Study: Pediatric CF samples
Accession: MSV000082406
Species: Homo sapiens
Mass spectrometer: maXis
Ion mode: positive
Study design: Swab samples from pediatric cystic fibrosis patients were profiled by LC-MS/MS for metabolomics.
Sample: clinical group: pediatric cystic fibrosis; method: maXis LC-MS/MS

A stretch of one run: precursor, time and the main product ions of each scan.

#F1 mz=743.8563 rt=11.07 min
117.091 : 13
157.121 : 8
175.136 : 12
186.123 : 13
233.176 : 11
262.249 : 11
269.103 : 33
270.103 : 12
291.212 : 9
309.277 : 100
310.279 : 13
381.220 : 8
447.290 : 18
505.334 : 8
544.511 : 14
554.376 : 8
562.513 : 19
621.414 : 17
679.458 : 13
724.575 : 10
737.507 : 11
741.567 : 15

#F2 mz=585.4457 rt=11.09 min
119.087 : 6
133.109 : 5
148.127 : 5
149.131 : 7
151.114 : 7
193.130 : 6
233.106 : 5
251.130 : 6
259.136 : 5
265.179 : 7
275.167 : 5
301.175 : 100
302.178 : 34
303.194 : 5
305.169 : 10
306.172 : 5
319.189 : 8
329.220 : 6
548.420 : 5
583.447 : 8
583.577 : 5
585.443 : 50

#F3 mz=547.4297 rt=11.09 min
93.067 : 8
95.116 : 10
109.103 : 6
125.094 : 8
159.120 : 8
191.167 : 6
199.172 : 7
223.129 : 9
224.131 : 6
233.114 : 15
235.101 : 6
235.130 : 100
236.128 : 21
237.131 : 7
261.138 : 13
291.231 : 6
337.104 : 33
377.108 : 8
382.292 : 6
445.374 : 7
545.416 : 27
547.428 : 36

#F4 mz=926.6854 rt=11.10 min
157.124 : 35
175.131 : 91
206.138 : 34
214.139 : 41
215.158 : 34
233.173 : 65
273.186 : 41
291.213 : 42
311.215 : 33
322.226 : 31
328.758 : 35
349.254 : 40
367.269 : 36
386.785 : 32
465.346 : 33
585.452 : 50
621.411 : 34
679.459 : 31
922.020 : 48
923.009 : 52
923.682 : 32
926.691 : 100

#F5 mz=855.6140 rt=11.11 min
117.088 : 7
175.133 : 12
186.127 : 11
233.170 : 8
249.111 : 14
293.132 : 18
309.277 : 93
310.282 : 28
441.364 : 7
511.395 : 6
513.390 : 61
514.388 : 26
515.393 : 8
557.412 : 21
558.427 : 17
645.458 : 6
670.992 : 6
722.453 : 8
852.625 : 8
853.622 : 24
853.729 : 8
855.614 : 100

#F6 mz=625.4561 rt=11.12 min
115.073 : 24
117.088 : 40
151.114 : 18
157.121 : 22
211.093 : 50
215.159 : 17
233.172 : 37
291.208 : 18
325.193 : 18
379.241 : 13
389.243 : 21
395.369 : 14
438.296 : 15
439.290 : 21
447.290 : 38
448.293 : 19
505.334 : 27
563.370 : 18
621.421 : 23
623.461 : 100
623.510 : 35
625.460 : 19

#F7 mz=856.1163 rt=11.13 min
117.094 : 6
163.109 : 5
175.132 : 9
293.134 : 10
309.277 : 100
310.281 : 17
335.290 : 5
342.234 : 7
365.128 : 5
389.279 : 5
442.363 : 5
513.390 : 47
514.387 : 14
515.396 : 8
539.413 : 6
557.415 : 19
558.426 : 9
601.438 : 6
852.665 : 7
853.641 : 18
853.707 : 7
856.113 : 40

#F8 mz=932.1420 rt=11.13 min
115.076 : 13
117.090 : 23
157.120 : 22
175.133 : 39
186.123 : 22
233.172 : 19
244.161 : 15
273.191 : 13
302.207 : 13
447.295 : 21
505.333 : 22
563.376 : 14
564.390 : 14
621.414 : 17
679.471 : 12
737.499 : 18
866.680 : 13
928.663 : 21
929.169 : 52
929.669 : 100
930.168 : 48
932.141 : 74

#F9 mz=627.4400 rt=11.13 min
87.043 : 24
99.080 : 28
115.076 : 48
157.124 : 56
175.132 : 94
215.143 : 46
233.174 : 54
234.178 : 30
247.827 : 29
273.198 : 37
283.261 : 35
331.204 : 33
389.248 : 83
409.266 : 64
447.288 : 38
487.320 : 28
505.331 : 100
563.376 : 41
621.414 : 45
624.458 : 75
625.454 : 38
625.479 : 46

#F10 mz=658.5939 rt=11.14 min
97.106 : 4
207.065 : 9
225.073 : 28
226.078 : 7
309.277 : 100
310.280 : 34
311.290 : 18
312.287 : 6
331.149 : 5
345.235 : 22
347.217 : 7
347.228 : 9
375.204 : 6
399.283 : 5
400.220 : 4
401.228 : 5
403.246 : 11
490.399 : 6
544.390 : 5
549.337 : 5
655.489 : 12
656.462 : 5

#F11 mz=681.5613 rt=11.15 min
243.141 : 1
245.229 : 1
283.262 : 5
284.268 : 5
285.269 : 3
337.101 : 16
338.110 : 4
339.119 : 1
365.136 : 31
366.139 : 8
367.142 : 1
397.265 : 1
399.210 : 3
400.217 : 1
401.231 : 1
527.391 : 1
528.409 : 1
645.452 : 1
678.531 : 2
678.586 : 1
679.542 : 14
681.561 : 100

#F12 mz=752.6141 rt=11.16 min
159.113 : 5
163.151 : 4
191.175 : 3
227.201 : 94
227.256 : 4
228.203 : 11
229.210 : 7
233.167 : 3
252.098 : 4
271.226 : 4
293.210 : 4
307.195 : 4
309.277 : 5
310.279 : 9
311.289 : 9
465.337 : 4
469.293 : 4
748.558 : 4
749.565 : 13
749.676 : 4
750.561 : 5
752.606 : 100

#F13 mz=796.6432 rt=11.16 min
117.088 : 5
133.087 : 5
175.134 : 8
186.123 : 4
191.125 : 3
227.199 : 100
228.200 : 6
229.205 : 5
245.109 : 4
283.260 : 12
284.269 : 5
315.285 : 3
337.106 : 4
418.793 : 4
429.285 : 3
505.331 : 3
513.396 : 4
525.345 : 4
616.449 : 3
621.418 : 5
793.682 : 4
796.641 : 69

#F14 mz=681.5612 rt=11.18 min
137.097 : 1
209.111 : 1
243.136 : 1
283.263 : 4
284.265 : 5
285.268 : 3
286.270 : 1
337.104 : 15
338.103 : 3
339.120 : 1
365.134 : 31
366.138 : 7
399.211 : 1
401.274 : 1
443.344 : 1
527.389 : 1
569.416 : 1
677.529 : 1
678.508 : 1
679.547 : 12
681.561 : 100

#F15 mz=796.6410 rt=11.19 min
115.074 : 13
117.089 : 10
177.111 : 8
186.121 : 7
227.199 : 100
228.204 : 21
233.169 : 15
249.114 : 7
261.146 : 7
271.226 : 16
283.261 : 12
309.278 : 7
311.279 : 9
447.295 : 8
493.379 : 8
514.400 : 6
563.376 : 6
597.423 : 7
737.513 : 7
793.566 : 9
794.636 : 8
796.635 : 89

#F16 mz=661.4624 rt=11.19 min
225.074 : 23
227.199 : 22
309.276 : 60
310.281 : 12
311.289 : 19
346.246 : 3
347.216 : 8
377.326 : 6
403.246 : 7
434.247 : 3
489.314 : 7
546.371 : 3
549.341 : 7
550.337 : 4
601.438 : 4
601.477 : 3
602.441 : 4
658.497 : 21
658.559 : 7
659.485 : 18
659.591 : 3
661.462 : 100

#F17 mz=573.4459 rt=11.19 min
95.082 : 12
100.113 : 10
133.101 : 8
177.165 : 12
183.098 : 8
209.148 : 8
221.147 : 9
261.113 : 23
261.146 : 54
262.149 : 17
269.251 : 8
289.179 : 38
317.212 : 21
324.297 : 9
337.104 : 50
338.099 : 14
366.143 : 8
411.359 : 100
411.425 : 10
412.362 : 16
571.423 : 23
573.444 : 57

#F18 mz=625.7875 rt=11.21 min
108.087 : 23
117.092 : 95
157.123 : 48
159.138 : 25
175.133 : 77
176.142 : 21
215.145 : 34
233.173 : 89
291.216 : 27
380.239 : 27
389.248 : 90
445.273 : 25
447.295 : 100
448.292 : 24
496.323 : 26
503.315 : 46
505.334 : 80
561.359 : 38
563.379 : 76
621.416 : 85
623.462 : 33
623.522 : 48

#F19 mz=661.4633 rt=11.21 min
179.065 : 5
207.059 : 4
225.075 : 29
226.079 : 8
227.202 : 13
243.082 : 9
309.278 : 67
310.279 : 16
311.285 : 8
312.294 : 4
403.246 : 11
437.216 : 5
489.321 : 7
490.321 : 5
549.337 : 15
550.338 : 5
593.445 : 3
601.440 : 12
602.445 : 5
658.502 : 11
659.497 : 18
661.465 : 100

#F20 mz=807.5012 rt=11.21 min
283.263 : 9
284.267 : 2
309.278 : 3
337.103 : 36
338.106 : 5
381.256 : 3
493.384 : 100
494.390 : 29
495.392 : 5

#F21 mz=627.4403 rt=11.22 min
115.075 : 22
117.092 : 44
157.124 : 43
175.132 : 59
186.124 : 28
215.144 : 23
233.173 : 50
291.213 : 46
313.195 : 33
331.207 : 35
387.233 : 22
389.250 : 65
409.265 : 45
438.791 : 24
447.291 : 100
487.325 : 23
505.335 : 79
563.376 : 88
564.381 : 24
621.421 : 67
622.423 : 24
625.496 : 33

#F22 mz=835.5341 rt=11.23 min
133.087 : 3
149.096 : 4
163.108 : 3
245.148 : 2
249.112 : 6
293.138 : 7
309.278 : 50
310.282 : 7
364.174 : 3
365.136 : 56
366.139 : 23
367.127 : 2
381.263 : 5
482.270 : 3
493.385 : 100
494.387 : 26
495.393 : 6
513.393 : 8
557.415 : 6
557.456 : 3
832.677 : 3
833.618 : 4

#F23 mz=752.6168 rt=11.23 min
89.064 : 3
117.091 : 3
227.200 : 100
228.202 : 13
233.075 : 2
247.212 : 3
274.156 : 2
283.261 : 9
293.212 : 3
309.280 : 3
310.281 : 5
311.291 : 4
315.286 : 2
320.150 : 9
363.265 : 2
445.284 : 2
493.389 : 3
687.492 : 2
748.564 : 6
749.574 : 14
750.555 : 4
752.607 : 67

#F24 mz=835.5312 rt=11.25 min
149.095 : 6
175.134 : 5
176.096 : 5
177.109 : 5
249.113 : 13
293.137 : 11
309.279 : 100
310.280 : 20
346.161 : 6
353.304 : 5
365.135 : 94
366.137 : 13
367.141 : 6
493.385 : 80
494.388 : 39
495.388 : 5
513.395 : 22
514.401 : 5
549.413 : 6
557.414 : 13
833.525 : 5
833.588 : 6

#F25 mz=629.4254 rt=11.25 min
117.089 : 10
175.131 : 13
233.171 : 9
244.165 : 7
283.262 : 100
313.198 : 11
323.256 : 7
331.210 : 8
380.251 : 6
389.253 : 27
438.288 : 16
447.292 : 17
448.293 : 8
467.307 : 9
496.328 : 8
505.332 : 19
506.340 : 8
563.376 : 14
619.402 : 7
621.415 : 15
627.456 : 6
629.422 : 41

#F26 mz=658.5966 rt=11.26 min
161.055 : 5
179.068 : 4
183.099 : 3
207.068 : 6
225.075 : 47
226.079 : 7
243.087 : 7
309.277 : 100
310.281 : 21
311.286 : 8
312.295 : 3
345.207 : 8
345.245 : 5
347.224 : 6
355.213 : 4
403.254 : 4
489.318 : 3
546.382 : 7
547.381 : 4
549.340 : 5
601.440 : 9
656.496 : 3

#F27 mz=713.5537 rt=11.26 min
97.030 : 7
119.082 : 6
139.109 : 5
143.108 : 5
151.075 : 10
219.058 : 5
227.195 : 13
228.206 : 9
304.187 : 5
323.252 : 19
385.224 : 5
395.371 : 7
399.218 : 6
429.255 : 7
431.276 : 8
481.394 : 7
678.435 : 5
709.592 : 16
710.593 : 31
711.530 : 12
711.586 : 17
713.550 : 100

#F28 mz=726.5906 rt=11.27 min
83.060 : 3
95.087 : 3
117.093 : 3
228.083 : 4
250.253 : 3
262.252 : 32
263.255 : 8
264.250 : 3
280.267 : 5
284.263 : 5
340.215 : 5
415.206 : 3
443.273 : 5
445.246 : 4
493.386 : 4
528.517 : 3
546.523 : 5
571.435 : 3
666.534 : 6
723.561 : 18
724.558 : 14
726.590 : 100

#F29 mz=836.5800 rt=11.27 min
249.111 : 15
293.137 : 23
309.275 : 98
310.285 : 28
353.300 : 7
365.134 : 82
366.134 : 9
386.260 : 9
442.360 : 9
493.382 : 100
494.387 : 26
513.393 : 28
514.400 : 14
557.403 : 11
558.425 : 11
833.588 : 11
833.682 : 10
834.113 : 26
834.518 : 8
834.612 : 22
834.703 : 33
836.580 : 54

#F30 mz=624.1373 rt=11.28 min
117.091 : 100
157.122 : 33
175.132 : 93
215.145 : 31
227.198 : 26
233.172 : 91
273.184 : 20
291.218 : 39
313.194 : 24
349.255 : 20
380.245 : 26
389.248 : 61
409.270 : 22
438.294 : 25
447.292 : 76
448.291 : 22
467.306 : 19
503.316 : 22
505.329 : 63
563.376 : 63
621.419 : 47
622.414 : 19

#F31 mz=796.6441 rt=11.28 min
117.088 : 13
133.086 : 7
175.128 : 7
177.109 : 15
186.120 : 7
191.127 : 9
227.200 : 100
228.199 : 13
233.170 : 11
271.227 : 8
283.259 : 14
292.215 : 7
297.276 : 19
309.280 : 8
447.298 : 9
527.329 : 9
564.373 : 7
658.488 : 7
679.459 : 10
744.831 : 9
794.585 : 8
796.635 : 55

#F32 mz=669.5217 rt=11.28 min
134.104 : 5
226.950 : 4
228.213 : 4
282.266 : 5
283.260 : 7
284.275 : 5
323.253 : 7
325.196 : 13
343.234 : 6
365.129 : 27
372.237 : 5
383.215 : 7
385.202 : 5
385.238 : 11
387.248 : 16
401.225 : 5
471.344 : 6
599.461 : 9
666.569 : 14
667.490 : 11
667.557 : 12
669.523 : 100

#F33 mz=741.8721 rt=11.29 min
99.081 : 22
117.093 : 48
157.122 : 42
175.133 : 100
186.123 : 40
215.142 : 20
233.175 : 66
244.165 : 20
273.183 : 27
291.216 : 38
309.277 : 40
380.244 : 21
438.291 : 29
447.293 : 45
505.332 : 38
563.375 : 39
621.420 : 20
679.456 : 46
680.471 : 26
737.503 : 46
738.505 : 24
739.589 : 33

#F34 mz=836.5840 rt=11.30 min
133.088 : 8
249.110 : 18
293.136 : 10
294.132 : 7
309.277 : 100
310.279 : 19
365.136 : 47
366.142 : 15
441.352 : 9
493.386 : 57
494.392 : 14
495.389 : 11
513.394 : 34
514.402 : 8
557.413 : 9
558.420 : 9
611.349 : 7
833.611 : 22
834.101 : 36
834.615 : 26
834.691 : 25
836.582 : 44

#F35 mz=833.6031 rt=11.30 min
221.139 : 12
265.252 : 7
277.130 : 6
283.175 : 6
309.277 : 100
310.280 : 11
342.745 : 8
365.134 : 30
386.264 : 5
493.386 : 26
494.389 : 11
506.278 : 7
513.397 : 30
514.396 : 11
557.410 : 17
668.577 : 22
829.602 : 5
830.600 : 6
830.770 : 5
831.596 : 18
831.647 : 18
833.609 : 28

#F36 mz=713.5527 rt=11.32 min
93.089 : 3
121.100 : 3
126.073 : 3
154.136 : 4
223.127 : 3
227.199 : 14
228.203 : 6
271.224 : 4
283.260 : 4
323.256 : 7
343.240 : 4
401.228 : 9
429.259 : 4
431.267 : 4
629.421 : 3
647.462 : 3
700.798 : 3
709.599 : 9
710.598 : 9
711.493 : 4
711.585 : 8
713.554 : 100

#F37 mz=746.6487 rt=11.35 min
157.123 : 5
175.130 : 5
309.278 : 100
310.279 : 25
311.286 : 9
313.201 : 5
380.242 : 8
389.252 : 7
409.265 : 8
438.287 : 6
447.293 : 10
467.311 : 7
496.331 : 5
496.828 : 6
505.329 : 7
506.339 : 5
554.868 : 4
563.378 : 8
679.460 : 7
737.502 : 11
744.834 : 33
746.655 : 9

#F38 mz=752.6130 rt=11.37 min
133.085 : 5
133.101 : 2
225.202 : 2
227.198 : 100
228.199 : 6
255.181 : 2
271.260 : 3
283.198 : 3
284.260 : 3
302.139 : 3
311.294 : 6
312.294 : 3
320.145 : 5
329.193 : 3
338.160 : 3
359.272 : 3
469.281 : 3
749.597 : 6
750.525 : 3
750.563 : 4
750.610 : 4
752.608 : 46

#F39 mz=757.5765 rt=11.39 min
117.093 : 8
123.083 : 8
133.091 : 9
199.144 : 10
227.197 : 28
228.199 : 18
257.233 : 9
309.273 : 9
397.321 : 9
397.387 : 10
401.240 : 9
407.327 : 10
445.241 : 12
471.299 : 10
738.501 : 9
753.558 : 10
753.598 : 16
753.638 : 13
754.568 : 18
754.623 : 21
755.594 : 32
757.572 : 100

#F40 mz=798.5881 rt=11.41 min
115.076 : 24
117.089 : 57
175.132 : 61
186.126 : 17
227.200 : 21
233.176 : 60
239.237 : 18
248.162 : 18
283.261 : 100
291.217 : 31
389.246 : 19
438.789 : 18
483.360 : 20
500.370 : 21
513.393 : 43
563.378 : 21
621.418 : 20
719.489 : 18
737.495 : 29
795.570 : 28
795.631 : 91
796.637 : 63

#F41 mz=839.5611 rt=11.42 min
133.105 : 16
249.115 : 16
257.229 : 15
291.188 : 16
293.136 : 32
309.278 : 75
310.280 : 46
320.226 : 18
386.265 : 34
513.396 : 66
514.394 : 32
515.395 : 17
523.407 : 16
527.366 : 21
557.425 : 26
607.434 : 17
836.095 : 82
836.585 : 100
837.086 : 94
837.584 : 36
837.650 : 18
839.560 : 96

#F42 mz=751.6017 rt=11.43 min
117.089 : 3
163.145 : 2
173.152 : 2
177.108 : 3
195.146 : 3
227.199 : 12
253.077 : 3
293.175 : 2
309.275 : 12
310.273 : 9
311.289 : 10
312.298 : 3
320.152 : 4
411.364 : 3
467.286 : 2
469.239 : 2
558.507 : 2
748.579 : 4
749.516 : 2
749.563 : 5
749.603 : 2
751.603 : 100

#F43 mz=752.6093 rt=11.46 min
110.123 : 3
153.086 : 3
165.093 : 3
227.203 : 20
263.253 : 3
310.276 : 8
311.292 : 6
353.236 : 4
373.213 : 3
447.307 : 3
558.521 : 3
576.539 : 3
584.445 : 3
590.066 : 3
626.493 : 3
737.488 : 3
748.571 : 3
749.543 : 4
749.610 : 8
750.493 : 3
750.583 : 5
752.610 : 100

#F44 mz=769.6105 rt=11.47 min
117.088 : 8
137.097 : 8
215.184 : 8
241.072 : 7
275.160 : 9
284.264 : 8
317.180 : 7
379.312 : 7
483.241 : 8
487.168 : 7
487.297 : 10
597.480 : 10
705.610 : 7
744.835 : 9
745.179 : 22
752.049 : 7
765.608 : 7
766.601 : 7
766.664 : 10
767.534 : 15
767.601 : 37
769.608 : 100

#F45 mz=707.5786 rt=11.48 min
81.070 : 2
169.092 : 1
183.207 : 2
227.200 : 28
228.202 : 4
233.074 : 2
267.157 : 1
271.229 : 1
309.277 : 7
310.279 : 9
311.291 : 7
337.097 : 1
365.134 : 39
366.139 : 11
367.137 : 2
420.239 : 1
451.278 : 1
453.308 : 1
643.467 : 2
705.533 : 2
705.623 : 1
707.578 : 100

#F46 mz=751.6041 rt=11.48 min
123.108 : 2
183.204 : 2
227.205 : 4
253.065 : 1
265.262 : 2
309.275 : 9
310.284 : 8
311.292 : 6
312.281 : 1
320.147 : 2
411.369 : 2
412.275 : 3
415.295 : 1
421.284 : 1
438.286 : 2
576.543 : 2
683.452 : 2
734.532 : 1
748.583 : 4
749.549 : 4
749.604 : 3
751.603 : 100

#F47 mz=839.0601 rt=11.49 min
175.136 : 24
195.121 : 13
249.111 : 17
293.135 : 28
309.280 : 58
310.278 : 26
337.105 : 18
513.396 : 48
514.396 : 22
527.407 : 56
539.888 : 10
557.424 : 27
614.424 : 10
769.427 : 12
821.643 : 11
835.603 : 20
835.651 : 18
835.685 : 16
836.082 : 36
836.580 : 100
837.089 : 56
839.060 : 75

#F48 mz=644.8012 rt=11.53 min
115.077 : 34
117.090 : 100
157.124 : 38
175.135 : 45
186.123 : 38
233.175 : 50
313.198 : 27
337.106 : 23
349.261 : 27
387.232 : 23
389.251 : 34
409.270 : 26
447.292 : 33
467.308 : 24
496.339 : 29
505.335 : 39
563.372 : 59
619.400 : 23
621.417 : 35
641.468 : 27
641.545 : 35
642.507 : 31

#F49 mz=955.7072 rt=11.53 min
101.095 : 20
115.074 : 36
117.092 : 61
157.120 : 67
175.133 : 100
176.132 : 21
186.124 : 26
215.143 : 20
233.173 : 56
242.189 : 21
261.705 : 24
270.711 : 41
273.184 : 25
291.214 : 48
302.202 : 25
349.255 : 24
389.251 : 22
447.296 : 27
679.459 : 36
952.657 : 20
953.685 : 39
955.699 : 83

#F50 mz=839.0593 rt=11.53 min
149.095 : 12
175.134 : 16
249.108 : 25
265.250 : 16
291.270 : 12
293.138 : 20
294.140 : 27
309.277 : 71
310.279 : 18
311.286 : 14
386.259 : 11
513.394 : 54
514.390 : 14
539.382 : 9
557.416 : 13
835.595 : 22
835.661 : 11
836.076 : 40
836.584 : 100
836.695 : 10
837.081 : 31
839.063 : 78

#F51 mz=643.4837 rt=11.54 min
115.073 : 30
117.090 : 48
157.121 : 22
175.135 : 58
176.134 : 17
186.127 : 25
215.149 : 18
233.175 : 55
283.262 : 16
302.209 : 15
371.236 : 17
389.243 : 25
447.296 : 49
467.304 : 15
503.315 : 32
505.335 : 44
563.374 : 34
621.414 : 31
640.546 : 41
641.468 : 30
641.533 : 28
643.478 : 100

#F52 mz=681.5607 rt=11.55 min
209.120 : 2
283.266 : 4
284.267 : 7
297.172 : 3
337.105 : 36
338.106 : 8
365.135 : 83
366.138 : 23
367.148 : 2
396.253 : 2
401.229 : 2
679.555 : 6
679.614 : 2
681.561 : 100

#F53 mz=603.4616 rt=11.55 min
147.043 : 5
147.118 : 4
227.198 : 12
255.233 : 9
261.105 : 7
261.143 : 4
269.227 : 4
296.272 : 4
305.179 : 4
317.171 : 21
319.186 : 100
320.192 : 14
321.194 : 5
347.234 : 9
365.137 : 24
366.136 : 4
396.367 : 4
412.370 : 4
474.331 : 4
601.461 : 16
601.547 : 5
603.462 : 48

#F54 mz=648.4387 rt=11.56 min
117.091 : 6
175.132 : 5
233.173 : 6
244.162 : 3
291.210 : 3
302.208 : 3
322.198 : 2
337.104 : 100
338.108 : 11
389.247 : 8
409.268 : 4
438.282 : 2
438.787 : 3
447.293 : 9
467.310 : 3
505.332 : 6
563.375 : 4
621.418 : 4
622.423 : 4
645.504 : 3
646.500 : 2
648.438 : 16

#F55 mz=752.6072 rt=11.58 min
87.049 : 9
101.065 : 7
121.013 : 8
123.120 : 8
143.106 : 8
207.106 : 8
215.181 : 8
225.144 : 7
227.210 : 7
263.207 : 8
313.188 : 7
341.227 : 7
374.301 : 7
391.264 : 8
409.273 : 8
410.245 : 8
411.366 : 10
446.249 : 8
470.304 : 9
606.447 : 7
749.608 : 10
752.609 : 100

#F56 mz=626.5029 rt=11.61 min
125.097 : 8
135.093 : 8
151.077 : 8
151.119 : 8
152.112 : 7
154.129 : 9
167.107 : 17
177.111 : 8
195.094 : 18
317.172 : 54
318.164 : 9
331.212 : 11
343.227 : 18
345.203 : 15
345.243 : 11
475.387 : 9
524.834 : 8
586.451 : 8
611.447 : 8
624.502 : 12
624.555 : 10
626.502 : 100

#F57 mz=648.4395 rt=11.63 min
115.076 : 4
117.090 : 8
175.130 : 10
186.124 : 6
233.173 : 10
337.102 : 100
338.105 : 12
380.242 : 3
389.251 : 15
409.265 : 5
438.288 : 11
447.289 : 13
467.303 : 7
505.333 : 8
506.325 : 3
563.374 : 11
564.380 : 4
619.400 : 3
621.414 : 13
645.479 : 4
646.518 : 4
648.435 : 24

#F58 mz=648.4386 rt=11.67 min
115.076 : 7
117.092 : 9
157.121 : 7
175.134 : 7
186.124 : 11
215.144 : 8
233.172 : 11
273.185 : 7
337.104 : 100
338.106 : 8
351.219 : 5
389.247 : 12
438.288 : 5
447.293 : 16
448.295 : 5
467.309 : 6
467.818 : 5
496.327 : 5
505.336 : 14
563.376 : 12
621.418 : 12
648.440 : 30

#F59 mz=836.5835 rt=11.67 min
115.075 : 12
149.093 : 11
165.090 : 13
249.110 : 19
265.251 : 15
293.136 : 18
309.277 : 100
310.280 : 34
311.282 : 9
342.229 : 18
384.288 : 10
447.286 : 9
513.391 : 28
514.391 : 15
557.422 : 19
558.414 : 10
692.445 : 9
833.610 : 36
834.108 : 33
834.606 : 24
834.672 : 14
836.586 : 79

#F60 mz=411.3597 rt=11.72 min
83.046 : 7
95.083 : 8
107.052 : 11
107.087 : 8
110.105 : 14
123.117 : 7
135.119 : 8
145.099 : 9
149.099 : 8
151.152 : 8
155.086 : 13
157.102 : 14
159.116 : 12
161.095 : 10
172.120 : 8
175.110 : 14
175.147 : 10
197.128 : 10
229.156 : 9
272.203 : 13
275.278 : 16
411.357 : 100

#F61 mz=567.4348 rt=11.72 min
102.064 : 4
121.119 : 5
127.077 : 4
142.937 : 6
148.122 : 5
162.996 : 5
226.947 : 9
227.132 : 6
243.175 : 5
257.143 : 8
258.152 : 4
263.230 : 4
263.968 : 5
283.165 : 100
284.176 : 15
285.184 : 10
311.200 : 4
365.147 : 4
529.450 : 4
564.420 : 5
565.464 : 8
567.433 : 24

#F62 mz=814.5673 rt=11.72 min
249.113 : 14
293.142 : 12
293.166 : 13
307.261 : 10
309.278 : 100
310.281 : 13
325.189 : 14
365.135 : 34
386.761 : 11
411.358 : 13
513.387 : 27
514.405 : 11
676.584 : 29
677.581 : 12
748.574 : 11
810.608 : 11
811.589 : 51
811.675 : 12
812.082 : 34
812.561 : 13
812.627 : 28
814.568 : 22

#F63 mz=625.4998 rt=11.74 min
100.044 : 8
121.106 : 9
139.074 : 9
153.089 : 12
167.111 : 12
183.104 : 18
211.093 : 8
213.148 : 8
227.198 : 11
261.188 : 10
283.169 : 17
317.172 : 30
327.195 : 8
337.096 : 11
341.202 : 10
436.267 : 8
471.375 : 12
558.484 : 10
622.516 : 9
623.456 : 32
623.524 : 19
625.501 : 100
